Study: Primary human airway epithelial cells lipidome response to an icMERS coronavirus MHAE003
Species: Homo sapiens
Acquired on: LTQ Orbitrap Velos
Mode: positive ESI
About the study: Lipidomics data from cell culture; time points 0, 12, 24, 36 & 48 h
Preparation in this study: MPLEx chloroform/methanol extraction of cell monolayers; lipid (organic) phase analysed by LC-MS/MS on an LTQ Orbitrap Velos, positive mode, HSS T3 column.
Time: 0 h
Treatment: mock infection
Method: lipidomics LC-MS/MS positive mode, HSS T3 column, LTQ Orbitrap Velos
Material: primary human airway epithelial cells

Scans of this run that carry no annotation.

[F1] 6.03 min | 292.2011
# Ion m/z | RA
82.1032 | 2
118.9538 | 2
149.9261 | 2
171.2176 | 7
172.9484 | 2
182.1107 | 2
195.8573 | 2
209.2522 | 100
210.0463 | 5
211.1219 | 2
212.2681 | 3
222.2585 | 15
234.2948 | 4
236.1497 | 4
238.8498 | 2
244.1706 | 2
256.2749 | 5
257.2490 | 13

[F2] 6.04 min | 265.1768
# Ion m/z | RA
109.9781 | 2
123.0127 | 5
127.1342 | 2
129.0909 | 3
135.1808 | 3
137.1412 | 9
139.1582 | 3
149.1291 | 13
149.8415 | 1
163.0954 | 3
167.1697 | 4
177.2127 | 3
191.2385 | 8
191.9647 | 2
193.1960 | 6
195.2410 | 26
202.2062 | 2
203.2420 | 5
205.2132 | 13
206.2312 | 2
220.1644 | 2
221.2656 | 3
222.1313 | 2
235.2195 | 3
237.2846 | 6
247.2513 | 100
248.2329 | 12

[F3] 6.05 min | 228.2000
# Ion m/z | RA
113.1508 | 1
130.1118 | 9
151.1535 | 2
172.1461 | 3
182.1827 | 2
186.2228 | 2
193.2112 | 74
210.2244 | 19
211.2179 | 100
211.9260 | 6

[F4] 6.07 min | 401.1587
# Ion m/z | RA
119.1030 | 5
129.0751 | 1
137.1216 | 1
197.1563 | 1
201.1378 | 1
211.2712 | 2
229.2137 | 1
247.2708 | 1
265.1536 | 100
265.8624 | 8
269.3162 | 1
271.1236 | 2
285.2723 | 1
313.2190 | 2
327.3366 | 2
329.3323 | 1
337.3253 | 4
338.3362 | 2
355.3022 | 7
356.2724 | 19
365.4113 | 2
369.3692 | 2
371.3479 | 2
382.6646 | 6
383.2859 | 84
384.1473 | 4

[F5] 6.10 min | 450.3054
# Ion m/z | RA
97.1108 | 6
99.1091 | 9
109.1198 | 6
113.0086 | 12
115.1247 | 8
123.1012 | 45
127.0872 | 5
137.1173 | 10
139.0915 | 11
151.1447 | 5
157.1638 | 14
171.1520 | 9
181.1640 | 12
215.1193 | 5
271.3276 | 10
313.3137 | 7
329.4041 | 9
335.4102 | 7
353.4102 | 22
363.3145 | 6
369.2550 | 35
371.4395 | 7
374.4577 | 8
376.3827 | 9
377.4273 | 7
387.4173 | 79
390.3987 | 10
392.4043 | 43
399.4610 | 13
401.4766 | 5
404.4188 | 12
405.3471 | 54
415.4631 | 10
418.4545 | 14
432.3902 | 100
433.3496 | 27

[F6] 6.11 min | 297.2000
# Ion m/z | RA
99.0433 | 3
102.1281 | 2
121.0911 | 2
122.1154 | 2
135.1132 | 2
153.1258 | 2
157.2025 | 3
161.1835 | 2
162.1850 | 3
167.2148 | 2
169.1815 | 3
179.2073 | 6
180.2309 | 2
183.2043 | 2
185.2096 | 2
195.9325 | 18
197.2360 | 9
209.1198 | 3
219.2093 | 6
223.2723 | 6
224.2028 | 2
225.1927 | 3
227.2563 | 10
229.2390 | 2
237.2018 | 22
239.2354 | 7
240.2417 | 2
247.2634 | 3
251.3164 | 7
255.2510 | 3
261.2110 | 8
263.3270 | 3
265.2233 | 100
265.9850 | 2
279.2341 | 90
280.2232 | 10

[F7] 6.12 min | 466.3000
# Ion m/z | RA
99.0204 | 13
101.1171 | 6
111.0532 | 10
113.0886 | 17
123.1438 | 33
125.0928 | 6
155.0269 | 6
156.1337 | 5
157.1294 | 30
171.2239 | 7
173.1469 | 5
181.1819 | 14
215.1756 | 9
293.3471 | 5
295.2340 | 13
329.2218 | 5
345.3325 | 5
353.3886 | 19
368.7443 | 9
369.4140 | 53
378.4534 | 9
381.4476 | 7
385.4193 | 29
387.2707 | 21
389.3952 | 5
390.3749 | 5
402.7867 | 16
406.3226 | 8
408.4797 | 11
415.4397 | 6
416.3900 | 5
421.2102 | 31
431.2602 | 6
434.4344 | 9
448.5269 | 100
449.4039 | 19

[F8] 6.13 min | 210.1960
# Ion m/z | RA
138.1538 | 100
149.1676 | 2
150.1134 | 4
178.0426 | 2
192.2283 | 33
193.2101 | 4

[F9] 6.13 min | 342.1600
# Ion m/z | RA
91.1275 | 6
122.1212 | 2
155.9328 | 2
201.2073 | 2
213.1254 | 13
214.0659 | 3
220.2400 | 6
221.2010 | 3
223.2652 | 2
235.2631 | 4
241.3041 | 5
249.2378 | 2
250.2024 | 2
251.2295 | 4
263.1645 | 2
266.0942 | 3
270.2618 | 2
271.2977 | 3
272.3073 | 2
279.2118 | 21
280.0466 | 3
281.8020 | 2
297.2438 | 36
298.2827 | 3
307.2799 | 14
324.3951 | 36
325.2784 | 100
326.3184 | 3

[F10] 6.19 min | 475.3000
# Ion m/z | RA
179.1650 | 6
197.2458 | 7
255.1134 | 9
299.3544 | 6
327.2134 | 15
329.2758 | 6
345.3730 | 8
359.3595 | 7
369.2900 | 8
376.4082 | 100
377.3311 | 9
378.7277 | 6
383.4156 | 6
387.3988 | 12
393.3347 | 7
398.4057 | 6
399.4309 | 6
401.3451 | 13
411.3931 | 16
412.4516 | 19
413.4312 | 8
415.1971 | 59
417.4449 | 20
418.4773 | 7
419.3896 | 10
429.4349 | 14
430.4002 | 26
439.3806 | 10
440.3177 | 9
442.4839 | 6
443.3565 | 27
447.5093 | 6
456.4397 | 7
457.4003 | 49
458.3342 | 26
466.7882 | 7

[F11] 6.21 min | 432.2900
# Ion m/z | RA
115.1570 | 6
139.1156 | 8
140.9884 | 5
153.1732 | 7
169.1873 | 5
195.1422 | 8
209.2547 | 5
233.2495 | 5
253.2950 | 5
295.2579 | 8
297.3694 | 5
299.3494 | 10
320.9586 | 12
323.0395 | 7
329.2458 | 14
341.3980 | 6
344.2745 | 9
351.3773 | 19
357.4057 | 4
358.4152 | 8
359.3756 | 12
369.3061 | 100
372.3654 | 7
387.3842 | 56
397.4128 | 25
400.4599 | 17
414.3941 | 48
415.4250 | 95

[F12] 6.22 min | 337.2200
# Ion m/z | RA
121.1005 | 4
123.0809 | 12
123.1151 | 4
133.9386 | 3
195.9573 | 3
205.9902 | 3
208.1182 | 4
221.1140 | 4
231.2789 | 4
234.1832 | 5
235.1305 | 4
240.7761 | 4
252.1338 | 48
253.1373 | 100
263.9791 | 4
265.1756 | 9
267.1568 | 4
277.1769 | 11
291.1939 | 5
292.2011 | 22
292.8761 | 4
301.2151 | 4
309.2004 | 10
319.1855 | 26
319.2256 | 5
320.1970 | 27

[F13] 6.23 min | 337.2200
# Ion m/z | RA
137.1375 | 2
155.0624 | 1
167.1322 | 1
183.2365 | 2
193.2458 | 3
205.2575 | 1
220.2078 | 1
225.2745 | 2
235.2355 | 3
237.2869 | 2
239.1580 | 1
247.2423 | 1
252.2918 | 9
253.1898 | 25
254.0589 | 2
261.2993 | 2
262.1883 | 1
263.3296 | 2
265.2794 | 2
274.2785 | 1
277.2780 | 8
278.0993 | 2
279.2611 | 7
286.1843 | 1
287.3230 | 2
291.3079 | 4
292.3374 | 13
295.2751 | 3
302.3522 | 1
305.3685 | 7
309.2255 | 15
319.3176 | 100
320.2870 | 87
321.0539 | 7

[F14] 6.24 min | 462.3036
# Ion m/z | RA
111.1432 | 8
156.1157 | 7
157.0923 | 29
165.1692 | 7
215.1494 | 11
269.1994 | 7
291.3381 | 5
299.3560 | 5
305.3819 | 5
315.3825 | 6
330.2773 | 9
331.2711 | 6
333.3606 | 6
353.3075 | 17
362.3885 | 6
366.3808 | 15
369.3037 | 100
374.3571 | 6
382.4002 | 17
384.2790 | 19
387.3482 | 52
389.4059 | 13
400.2757 | 48
403.2831 | 16
405.4150 | 61
418.1238 | 50
427.4652 | 5
428.3333 | 10
429.4157 | 8
431.3939 | 23
432.1529 | 6
445.3636 | 100
446.3167 | 49
447.0443 | 15
448.0532 | 6
455.0016 | 12

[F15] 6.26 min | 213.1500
# Ion m/z | RA
123.1085 | 3
149.1679 | 1
153.1719 | 22
154.0356 | 3
177.9391 | 1
185.2325 | 4
195.2401 | 100
196.1516 | 9

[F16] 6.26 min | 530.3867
# Ion m/z | RA
95.0849 | 3
97.0649 | 5
101.0598 | 27
103.0753 | 100
115.0752 | 9
117.0910 | 31
123.0805 | 4
124.1126 | 7
125.1162 | 3
129.0907 | 3
143.1067 | 7
145.1197 | 2
147.1014 | 59
153.0936 | 3
157.1290 | 3
159.1020 | 3
161.1171 | 33
175.1333 | 8
195.0361 | 3
205.1428 | 18
219.1593 | 7
263.1856 | 3
276.9098 | 3
282.8481 | 2
300.9091 | 34
301.9117 | 4
313.9188 | 3
318.9201 | 10
331.9256 | 6
341.7042 | 2
343.9282 | 7
355.9287 | 11
361.9391 | 7
413.9573 | 3
463.8795 | 5
488.8884 | 5

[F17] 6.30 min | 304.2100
# Ion m/z | RA
85.9395 | 4
97.1361 | 5
111.0777 | 5
127.1210 | 11
137.1565 | 6
139.0242 | 14
140.9358 | 6
153.9138 | 4
195.2175 | 5
211.1961 | 60
211.9431 | 7
213.2510 | 3
221.0257 | 9
231.1952 | 5
234.2502 | 7
237.2373 | 6
241.2782 | 8
244.1766 | 5
248.2404 | 6
251.2476 | 35
258.2658 | 7
261.1897 | 3
269.3138 | 28
272.3282 | 20
286.2758 | 100
287.3057 | 66

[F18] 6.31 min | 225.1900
# Ion m/z | RA
85.0506 | 1
111.1137 | 2
129.1341 | 2
133.1584 | 2
137.0308 | 2
138.1797 | 6
147.1835 | 2
151.0738 | 3
152.1981 | 2
155.1816 | 95
161.1685 | 3
167.1975 | 5
169.2111 | 5
182.7988 | 3
190.0487 | 2
193.1761 | 2
207.2358 | 85
208.2553 | 100
209.0580 | 4

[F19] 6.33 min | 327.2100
# Ion m/z | RA
101.1297 | 4
123.1187 | 10
137.1121 | 8
139.0391 | 5
141.1099 | 4
153.1864 | 4
165.1504 | 7
177.2104 | 10
181.2148 | 4
195.0132 | 3
197.2332 | 8
201.2160 | 23
217.1900 | 4
221.2569 | 4
231.2319 | 4
239.1643 | 18
251.0944 | 15
255.2762 | 7
257.2067 | 5
265.3178 | 3
267.2154 | 33
269.3098 | 6
271.2483 | 67
281.3111 | 19
282.2716 | 24
283.3004 | 5
285.3575 | 8
292.3543 | 3
295.2956 | 100
296.3085 | 5
309.2790 | 77
310.2655 | 17

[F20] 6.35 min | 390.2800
# Ion m/z | RA
97.0365 | 9
99.0437 | 17
111.0859 | 10
113.1345 | 16
123.1245 | 22
125.1187 | 20
139.1111 | 27
151.1991 | 6
155.1764 | 11
157.1741 | 18
169.1576 | 70
177.2180 | 14
183.1663 | 6
197.1847 | 11
199.2356 | 6
209.1842 | 30
243.2140 | 6
251.2876 | 7
253.2702 | 9
260.3244 | 9
269.2978 | 22
277.2819 | 22
285.3007 | 7
287.2767 | 23
306.2953 | 12
309.3629 | 16
311.3069 | 11
316.2900 | 10
327.2606 | 88
345.4283 | 64
355.3895 | 14
358.3308 | 9
359.3145 | 16
360.3500 | 8
372.2991 | 100
373.3397 | 42

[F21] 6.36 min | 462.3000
# Ion m/z | RA
111.1139 | 9
113.1209 | 6
127.1217 | 8
137.1523 | 8
155.1154 | 9
157.1525 | 8
195.2326 | 6
211.1400 | 8
213.1691 | 7
215.2239 | 9
227.1848 | 9
269.3059 | 6
289.1753 | 5
299.3543 | 7
307.2144 | 7
314.3152 | 7
332.3832 | 18
341.3977 | 10
359.4326 | 7
362.3817 | 9
365.3772 | 33
371.3581 | 8
374.4019 | 14
381.4280 | 26
383.2728 | 8
385.2158 | 9
386.4176 | 9
399.3307 | 84
404.4112 | 18
416.0667 | 7
417.4055 | 45
419.4464 | 10
427.3766 | 13
430.2865 | 9
444.3661 | 58
445.3222 | 100

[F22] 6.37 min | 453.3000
# Ion m/z | RA
209.2007 | 2
210.1850 | 22
226.1797 | 2
227.2115 | 16
260.1515 | 2
292.2019 | 15
332.2328 | 4
360.2279 | 2
361.2356 | 7
372.2279 | 6
374.2434 | 1
408.2488 | 100
417.3468 | 2
418.3304 | 2
435.3580 | 3
436.3419 | 1

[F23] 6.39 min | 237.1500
# Ion m/z | RA
109.1022 | 5
111.1502 | 1
113.1234 | 2
125.1251 | 2
126.9544 | 2
135.1693 | 2
137.1152 | 3
139.1436 | 2
140.1216 | 2
141.1855 | 1
149.1693 | 2
151.0885 | 1
159.1536 | 2
163.1665 | 9
165.2047 | 2
167.0587 | 2
173.2263 | 2
175.1897 | 2
177.1893 | 8
179.1344 | 24
181.1830 | 5
191.2214 | 9
195.0762 | 31
201.2025 | 7
205.2139 | 2
209.2547 | 3
218.1187 | 2
219.2021 | 100
220.2739 | 2

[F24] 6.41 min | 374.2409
# Ion m/z | RA
97.1254 | 3
123.1546 | 7
140.9516 | 6
151.1837 | 4
153.1104 | 6
165.1782 | 4
169.0179 | 5
171.1879 | 3
187.2287 | 4
195.2505 | 4
211.2133 | 3
237.2998 | 3
290.3426 | 4
291.3133 | 27
292.1626 | 5
293.3345 | 7
300.3489 | 5
311.3542 | 100
329.3361 | 28
346.3298 | 3
355.3258 | 3
356.4281 | 27
357.4115 | 32

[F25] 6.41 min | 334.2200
# Ion m/z | RA
97.0646 | 4
113.0596 | 9
144.1745 | 1
250.1188 | 21
251.1345 | 2
278.1312 | 2
282.7833 | 2
315.1857 | 2
316.1840 | 31
334.2195 | 100

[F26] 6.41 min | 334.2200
# Ion m/z | RA
99.1093 | 4
101.1219 | 5
113.1303 | 31
115.0276 | 4
127.1454 | 6
143.1822 | 2
147.1725 | 2
155.1406 | 2
157.1800 | 2
171.2072 | 10
183.1808 | 2
187.2214 | 2
188.2315 | 3
250.2456 | 33
251.2044 | 4
253.2281 | 2
255.2124 | 3
260.2184 | 26
260.8441 | 3
271.1420 | 17
274.2933 | 2
289.3084 | 14
302.3445 | 11
316.3786 | 100
317.3361 | 24

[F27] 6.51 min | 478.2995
# Ion m/z | RA
181.2230 | 7
194.8308 | 9
252.2783 | 10
265.3301 | 7
273.3258 | 7
292.3317 | 25
337.3406 | 10
345.3843 | 10
347.4309 | 6
349.3643 | 8
366.3139 | 6
378.4209 | 14
379.3604 | 12
391.4189 | 20
392.3755 | 80
395.0789 | 12
402.3073 | 9
403.3574 | 21
415.3173 | 36
416.4071 | 19
419.4207 | 17
420.3541 | 9
421.3983 | 51
429.7513 | 14
433.4671 | 17
434.4137 | 25
435.4271 | 10
438.9556 | 24
443.5349 | 16
447.3528 | 49
449.3483 | 8
460.4972 | 12
461.4721 | 100
462.4861 | 19
463.5172 | 7
470.6970 | 18

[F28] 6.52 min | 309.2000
# Ion m/z | RA
109.1332 | 7
123.0630 | 9
137.1713 | 4
139.1839 | 4
149.1114 | 2
151.1870 | 3
155.2022 | 2
175.2213 | 2
179.1499 | 4
183.1758 | 5
191.2467 | 3
193.1564 | 9
195.1984 | 4
201.1214 | 2
207.1207 | 4
208.2159 | 2
209.2150 | 4
213.2674 | 5
215.2549 | 2
219.1422 | 2
223.2087 | 2
225.2529 | 6
227.2888 | 2
233.2946 | 3
235.0050 | 7
239.3008 | 3
249.2402 | 9
251.2908 | 17
263.2826 | 8
264.1564 | 2
267.2359 | 5
273.2616 | 12
277.2579 | 9
281.3035 | 5
291.2553 | 100
292.1786 | 6

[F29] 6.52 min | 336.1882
# Ion m/z | RA
151.0503 | 4
207.1126 | 3
224.1390 | 1
252.1343 | 100
308.1971 | 6
318.1814 | 16
336.1920 | 12

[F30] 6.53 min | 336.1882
# Ion m/z | RA
234.2722 | 1
252.2400 | 55
252.8528 | 7
273.2455 | 1
308.3383 | 20
318.3044 | 100
319.0237 | 10

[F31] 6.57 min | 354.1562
# Ion m/z | RA
99.1383 | 3
100.9055 | 5
103.0281 | 24
112.0795 | 4
121.1017 | 4
131.1746 | 4
164.1375 | 4
169.1792 | 5
222.2510 | 9
235.2008 | 4
237.2663 | 4
251.2374 | 3
256.2776 | 12
273.2887 | 4
282.3329 | 9
293.3268 | 15
294.2023 | 6
301.1910 | 5
309.3667 | 41
319.3986 | 8
326.1259 | 5
336.4027 | 100
337.3869 | 37
339.4085 | 6

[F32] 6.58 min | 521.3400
# Ion m/z | RA
123.1212 | 13
124.0978 | 5
137.1428 | 7
139.1839 | 4
157.1474 | 10
173.1032 | 3
181.1535 | 35
196.2263 | 8
197.2141 | 3
215.2055 | 56
216.1740 | 3
255.3027 | 5
309.3477 | 3
339.3745 | 24
381.3558 | 5
389.4568 | 4
401.3850 | 4
408.7178 | 6
411.4879 | 5
426.7593 | 7
427.5067 | 15
440.3762 | 4
445.3424 | 100
457.5608 | 7
458.5499 | 13
461.3821 | 15
463.3354 | 74
464.1872 | 6
476.4523 | 4
485.5705 | 5
489.3979 | 38
491.2636 | 6
502.8753 | 6
503.5159 | 35
504.5078 | 18
512.9594 | 11

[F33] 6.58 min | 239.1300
# Ion m/z | RA
99.1075 | 2
111.1458 | 2
113.0850 | 4
123.0885 | 6
124.0145 | 2
137.1368 | 3
139.1441 | 5
140.1563 | 3
147.1569 | 2
149.1017 | 3
151.1821 | 2
163.1465 | 43
164.1095 | 4
165.2128 | 6
166.2038 | 3
169.0797 | 2
180.2198 | 1
181.2173 | 12
193.1637 | 6
197.1523 | 3
203.2057 | 18
207.1684 | 3
208.2584 | 1
220.2225 | 10
221.2516 | 100

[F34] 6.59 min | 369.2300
# Ion m/z | RA
135.1501 | 12
179.2043 | 23
183.2158 | 16
193.1800 | 9
210.0329 | 9
211.0766 | 16
267.2427 | 18
277.2533 | 10
281.3514 | 13
283.2847 | 12
285.8921 | 10
288.3545 | 12
293.2149 | 25
294.1670 | 13
295.2797 | 81
305.3106 | 16
309.3250 | 100
310.3174 | 15
311.3724 | 37
319.3709 | 12
325.3738 | 12
327.2542 | 22
336.1344 | 14
337.4098 | 79
339.4127 | 16
354.4157 | 10

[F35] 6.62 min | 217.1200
# Ion m/z | RA
99.0963 | 1
123.0749 | 1
135.1508 | 6
149.0254 | 100
155.1989 | 8
156.1861 | 2
157.1689 | 6
158.0084 | 1
159.1694 | 16
161.1503 | 7
171.1442 | 2
175.1577 | 35
176.0611 | 7
181.2325 | 1
185.1233 | 3
187.1743 | 2
189.1695 | 33
190.0902 | 1
199.1138 | 36

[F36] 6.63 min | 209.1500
# Ion m/z | RA
95.9778 | 1
119.0973 | 1
121.1416 | 1
135.0750 | 15
139.1710 | 8
153.1266 | 4
163.1809 | 10
176.8607 | 3
181.2320 | 73
181.9877 | 4
191.2087 | 100
191.9904 | 7

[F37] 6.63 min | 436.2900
# Ion m/z | RA
99.1131 | 2
113.1311 | 1
123.1228 | 6
125.1626 | 2
141.8322 | 2
157.1890 | 4
165.1590 | 2
167.0384 | 1
183.1974 | 2
203.2400 | 1
215.2038 | 1
277.3413 | 1
299.1859 | 1
334.3398 | 1
335.4092 | 2
337.3961 | 1
348.3384 | 2
359.2772 | 2
372.3554 | 8
373.3500 | 100
376.3616 | 2
377.2040 | 1
378.4000 | 4
380.2589 | 1
385.3107 | 2
390.2242 | 3
391.3536 | 20
401.4363 | 5
404.4504 | 3
418.4318 | 32
419.3134 | 5

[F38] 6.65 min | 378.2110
# Ion m/z | RA
93.9609 | 1
97.0635 | 2
101.0592 | 3
102.1278 | 29
113.0597 | 2
135.0800 | 2
140.1428 | 3
141.0911 | 2
166.8177 | 1
191.1063 | 4
192.1102 | 3
193.1118 | 3
210.1202 | 4
211.1205 | 3
239.1966 | 3
240.2694 | 1
249.1452 | 2
252.0171 | 1
277.1541 | 8
286.1545 | 2
292.2017 | 38
292.7481 | 2
294.1804 | 4
294.6966 | 2
304.2014 | 9
332.2334 | 7
333.2168 | 5
360.2280 | 100

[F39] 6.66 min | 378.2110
# Ion m/z | RA
99.0845 | 9
115.0341 | 3
125.1272 | 3
129.1539 | 2
131.1200 | 1
135.1019 | 1
155.1775 | 3
157.1828 | 4
179.1426 | 2
191.1908 | 2
201.2575 | 2
209.2151 | 9
210.2054 | 11
211.2267 | 11
231.2733 | 2
248.2908 | 3
276.3005 | 2
292.3358 | 67
293.2079 | 2
294.3344 | 3
297.1740 | 2
299.2561 | 3
301.2634 | 8
304.3121 | 7
315.3811 | 9
318.3767 | 1
320.3828 | 2
332.4044 | 6
333.3339 | 12
336.2805 | 2
343.3696 | 6
346.3760 | 5
360.3054 | 100
361.3284 | 21

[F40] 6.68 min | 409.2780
# Ion m/z | RA
292.3383 | 10
293.2786 | 15
332.3777 | 2
333.3858 | 5
346.3223 | 1
349.3436 | 1
361.4094 | 2
364.3855 | 7
392.3768 | 100
393.1253 | 3
